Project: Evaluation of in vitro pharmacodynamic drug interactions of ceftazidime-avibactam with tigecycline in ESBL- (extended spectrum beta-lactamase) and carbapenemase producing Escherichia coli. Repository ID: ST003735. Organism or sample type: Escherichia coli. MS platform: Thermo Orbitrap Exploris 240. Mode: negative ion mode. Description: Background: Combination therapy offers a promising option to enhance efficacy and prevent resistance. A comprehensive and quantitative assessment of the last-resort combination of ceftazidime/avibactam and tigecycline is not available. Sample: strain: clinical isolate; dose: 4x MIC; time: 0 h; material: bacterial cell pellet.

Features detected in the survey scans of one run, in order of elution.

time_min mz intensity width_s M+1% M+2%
12.17 146.9662 1.5e6 3 - -
12.19 306.0500 9.2e5 7 10 1
12.20 243.0989 2.3e5 6 13 -
12.20 131.0352 1.5e5 19 7 -
12.21 119.9472 9.9e4 14 - -
12.23 179.0384 1.6e5 68 - -
12.23 313.0446 1.3e5 6 11 -
12.24 146.9662 1.5e6 4 - -
12.24 155.0020 5.6e5 8 - -
12.24 61.9891 1.3e5 4 - -
12.27 147.0301 5.2e5 3 - -
12.27 247.0938 1.4e5 6 13 -
12.28 172.9581 2.2e5 21 - -
12.28 196.9945 1.0e5 19 - -
12.29 116.9727 7.3e4 16 - -
12.30 61.0182 2.0e6 6 - -
12.33 147.0301 2.0e6 4 - -
12.33 286.9122 9.1e4 23 - -
12.34 278.0007 1.2e5 23 - -
12.35 83.0252 3.6e5 9 - -
12.35 250.9818 1.5e5 23 - -
12.36 73.0296 5.1e5 7 - -
12.36 562.0482 1.2e5 4 19 -
12.36 394.0440 9.2e4 7 30 -
12.36 134.8663 7.8e4 26 - -
12.36 136.8634 7.3e4 13 - -
12.37 155.0019 5.4e5 15 - -
12.37 393.5423 4.2e5 7 7 -
12.37 208.9348 2.9e5 23 - -
12.37 766.1075 2.4e5 11 - -
12.37 401.5292 1.6e5 7 26 -
12.37 210.9319 1.1e5 22 - -
12.37 788.0899 8.8e4 7 31 -
12.37 91.0302 8.0e4 23 - -
12.37 125.9006 7.3e4 93 - -
12.38 606.0745 3.6e5 6 20 -
12.38 383.5486 1.5e5 7 38 -
12.38 235.9538 1.2e5 23 - -
12.39 134.8948 1.1e6 9 - -
12.39 132.8680 2.4e5 24 - -
12.39 273.1207 1.3e5 5 - -
12.40 233.0781 1.4e6 3 7 -
12.40 96.9697 1.3e6 2 - -
12.40 236.9530 6.4e5 24 - -
12.40 129.0195 3.5e5 7 5 -
12.40 165.0195 2.9e5 24 - -
12.40 246.9553 1.2e5 4 - -
12.40 251.0038 1.2e5 3 - -
12.40 237.9531 8.7e4 23 15 -
12.41 272.8833 1.2e6 2 - -
12.41 195.9060 8.8e5 3 9 4
12.41 192.9116 3.0e5 3 - -
12.41 273.8833 2.1e5 2 - -
12.41 65.0146 1.6e5 9 - -
12.41 350.8611 1.5e5 2 - -
12.41 160.0253 1.0e5 2 - -
12.41 184.9549 7.3e4 4 - -
12.42 274.8724 6.8e5 2 - -
12.42 176.9361 6.1e5 2 - -
12.42 240.8429 1.2e5 2 - -
12.42 275.8723 9.0e4 2 - -
12.43 61.0181 2.0e6 6 - -
12.43 156.9910 3.5e5 2 - -
12.43 133.9919 1.4e5 43 - -
12.43 214.9692 8.6e4 17 - -
12.43 196.8878 7.3e4 8 - -
12.44 182.9971 2.1e5 12 - -
12.45 61.0183 1.9e6 2 - -
12.45 197.8951 1.2e6 5 - -
12.45 179.8847 1.5e5 14 - -
12.45 227.1039 1.1e5 6 - -
12.47 178.8845 1.3e6 14 - -
12.47 245.1144 2.8e5 6 14 -
12.47 428.8566 1.7e5 11 - -
12.48 158.9256 2.6e5 8 - -
12.48 286.9691 1.1e5 9 - -
12.48 510.8592 1.1e5 8 - -
12.48 326.9890 7.4e4 8 - -
12.49 292.9236 1.3e6 8 - -
12.49 314.9056 5.7e5 12 - -
12.49 512.8230 2.8e5 7 - -
12.49 414.8465 2.5e5 7 - -
12.49 390.9010 2.1e5 7 - -
12.49 330.8797 2.0e5 11 - -
12.49 198.9835 1.1e5 17 - -
12.49 610.7996 1.0e5 6 - -
12.50 216.9286 4.1e5 14 - -
12.50 278.9498 3.5e5 7 - -
12.50 229.0120 1.8e5 9 - -
12.50 232.9025 1.6e5 14 - -
12.51 197.8952 1.4e6 10 11 2
12.51 174.9471 8.0e5 7 - -
12.51 198.9181 1.9e5 12 - -
12.51 238.8918 8.6e4 7 - -
12.52 412.8829 4.7e5 10 - -
12.52 178.9729 2.8e5 16 - -
12.52 231.0987 1.3e5 6 19 -
12.52 207.9923 1.1e5 11 - -
12.52 532.8413 8.7e4 12 - -
12.53 334.8800 2.4e5 13 - -
